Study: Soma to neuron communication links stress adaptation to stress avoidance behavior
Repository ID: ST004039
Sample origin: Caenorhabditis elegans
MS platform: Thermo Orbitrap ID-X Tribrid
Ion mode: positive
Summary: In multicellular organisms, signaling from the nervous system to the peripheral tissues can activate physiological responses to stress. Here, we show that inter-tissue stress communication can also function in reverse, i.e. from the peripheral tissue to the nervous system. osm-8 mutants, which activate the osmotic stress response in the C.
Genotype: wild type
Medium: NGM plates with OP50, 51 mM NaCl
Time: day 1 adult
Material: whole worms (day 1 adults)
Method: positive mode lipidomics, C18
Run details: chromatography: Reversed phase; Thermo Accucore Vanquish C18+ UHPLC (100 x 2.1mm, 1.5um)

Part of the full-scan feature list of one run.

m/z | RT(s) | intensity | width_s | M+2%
750.5399 | 930 | 1.1e6 | 9 | -
775.6319 | 930 | 7.5e5 | 8 | 12
815.6626 | 930 | 6.5e5 | 8 | -
477.5027 | 930 | 3.8e5 | 6 | -
650.5717 | 930 | 3.3e5 | 9 | -
829.6784 | 930 | 3.1e5 | 8 | -
627.4958 | 930 | 3.0e5 | 9 | -
1482.1265 | 930 | 2.9e5 | 8 | 45
1449.1078 | 930 | 2.4e5 | 6 | -
901.7109 | 930 | 1.8e5 | 18 | -
720.5536 | 931 | 1.7e6 | 9 | 12
495.5134 | 931 | 2.8e5 | 8 | -
540.5712 | 931 | 2.1e5 | 6 | -
1474.1200 | 931 | 1.7e5 | 8 | -
362.2173 | 933 | 7.1e5 | 33 | -
1418.0944 | 933 | 4.1e5 | 6 | -
436.2539 | 933 | 3.0e5 | 32 | -
849.7129 | 933 | 1.9e5 | 6 | -
422.2747 | 933 | 1.8e5 | 27 | -
300.1805 | 933 | 1.7e5 | 33 | -
436.3420 | 934 | 1.3e6 | 29 | -
584.5247 | 934 | 6.5e5 | 9 | -
686.5715 | 934 | 5.2e5 | 8 | -
786.6366 | 934 | 4.5e5 | 9 | -
346.2223 | 934 | 4.0e5 | 33 | -
589.4800 | 934 | 3.0e5 | 8 | -
730.6553 | 934 | 2.6e5 | 6 | -
360.2380 | 934 | 2.5e5 | 30 | -
464.2852 | 934 | 2.4e5 | 32 | -
402.2485 | 934 | 2.2e5 | 32 | -
758.6861 | 934 | 2.0e5 | 6 | -
712.5248 | 934 | 1.9e5 | 6 | -
784.5848 | 936 | 2.1e6 | 8 | 12
838.6322 | 936 | 7.4e5 | 8 | -
840.6473 | 936 | 7.2e5 | 11 | 17
374.2536 | 936 | 2.1e5 | 24 | -
348.2380 | 936 | 2.1e5 | 29 | -
450.3060 | 936 | 1.6e5 | 23 | -
760.6213 | 937 | 1.8e6 | 8 | 9
766.5741 | 937 | 1.3e6 | 8 | -
774.6006 | 937 | 8.9e5 | 8 | 27
836.6134 | 937 | 7.2e5 | 12 | -
700.5511 | 937 | 2.7e5 | 8 | -
784.6185 | 937 | 1.9e5 | 9 | -
378.2485 | 937 | 1.7e5 | 24 | -
506.3322 | 937 | 1.6e5 | 26 | -
747.6009 | 939 | 2.0e6 | 8 | 13
796.5847 | 939 | 2.0e6 | 8 | 13
704.5587 | 939 | 2.0e6 | 9 | 10
708.5114 | 939 | 3.3e5 | 27 | -
688.6082 | 939 | 2.3e5 | 6 | -
634.5405 | 939 | 2.0e5 | 6 | -
660.5561 | 940 | 1.6e6 | 8 | 8
768.5903 | 940 | 1.1e6 | 9 | 13
610.5404 | 940 | 6.1e5 | 11 | -
688.5871 | 940 | 3.2e5 | 6 | -
352.2329 | 940 | 2.7e5 | 23 | -
665.5113 | 940 | 2.6e5 | 8 | -
392.2643 | 940 | 2.6e5 | 24 | -
386.2537 | 940 | 1.8e5 | 26 | -
798.6368 | 942 | 1.2e6 | 9 | 13
756.5903 | 942 | 1.0e6 | 12 | -
478.3889 | 942 | 3.7e5 | 23 | -
408.2591 | 942 | 3.6e5 | 27 | -
350.2173 | 942 | 3.5e5 | 29 | -
750.5584 | 942 | 3.4e5 | 20 | -
432.2954 | 942 | 2.5e5 | 32 | -
478.3009 | 942 | 1.9e5 | 32 | -
446.3111 | 942 | 1.8e5 | 26 | -
330.2275 | 942 | 1.7e5 | 33 | -
700.5874 | 943 | 1.8e6 | 6 | 12
677.5112 | 943 | 1.7e6 | 6 | 11
852.6470 | 943 | 1.0e6 | 9 | 13
413.2661 | 943 | 5.9e5 | 18 | -
744.5851 | 943 | 3.7e5 | 14 | -
698.5718 | 943 | 2.7e5 | 6 | -
353.3049 | 943 | 1.9e5 | 6 | -
752.5558 | 945 | 1.3e6 | 8 | -
764.5822 | 945 | 1.3e6 | 6 | -
969.7110 | 945 | 4.8e5 | 8 | -
792.6125 | 945 | 3.8e5 | 6 | -
566.5505 | 945 | 2.2e5 | 6 | -
805.6097 | 945 | 1.9e5 | 6 | -
817.6787 | 946 | 4.1e5 | 9 | -
831.6944 | 946 | 2.9e5 | 6 | -
596.5610 | 948 | 1.5e6 | 9 | -
720.5536 | 948 | 9.3e5 | 8 | -
578.5503 | 948 | 7.2e5 | 8 | -
636.5711 | 948 | 4.1e5 | 6 | -
664.6024 | 948 | 3.1e5 | 8 | -
619.5450 | 948 | 3.1e5 | 6 | -
778.5740 | 948 | 3.0e5 | 8 | -
677.5980 | 948 | 2.2e5 | 6 | -
1422.1244 | 948 | 2.1e5 | 6 | -
1473.1423 | 948 | 2.1e5 | 9 | -
903.7259 | 948 | 1.7e5 | 8 | -
1492.1296 | 950 | 1.8e6 | 8 | 43
808.5845 | 950 | 1.3e6 | 8 | -
1446.1256 | 950 | 5.8e5 | 8 | 48
826.6312 | 950 | 5.7e5 | 8 | -
